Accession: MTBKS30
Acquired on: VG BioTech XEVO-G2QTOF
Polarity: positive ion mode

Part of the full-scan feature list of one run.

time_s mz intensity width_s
311 510.185 3.5e2 3
312 607.151 4.3e2 4
312 509.172 6.1e2 2
314 509.193 4.0e2 2
314 585.233 4.8e2 2
314 169.978 4.0e2 0
314 286.636 3.9e2 1
314 420.185 3.4e2 0
314 425.201 3.3e2 1
314 404.189 8.5e2 2
314 277.632 6.7e2 1
314 186.955 4.2e2 1
314 322.604 3.2e2 1
314 139.988 3.0e2 1
314 1112.554 4.9e2 2
315 123.080 6.4e2 4
315 469.254 3.9e2 4
315 278.135 3.6e2 1
315 593.285 3.5e2 1
315 585.237 4.2e2 2
315 155.107 3.3e2 1
315 302.184 4.7e2 2
315 286.639 3.4e2 1
316 611.278 3.7e2 1
316 584.362 3.5e2 1
316 277.636 3.1e2 1
316 186.952 3.0e2 1
316 112.018 6.2e2 5
316 424.207 6.7e2 1
316 371.160 3.2e2 1
316 796.380 3.8e2 1
317 128.950 4.2e2 2
317 607.146 6.0e2 2
317 158.002 4.1e2 3
317 776.343 7.8e2 3
318 777.340 4.8e2 2
318 130.966 4.4e2 4
318 796.376 7.1e2 1
318 510.189 3.3e2 3
318 371.171 3.3e2 1
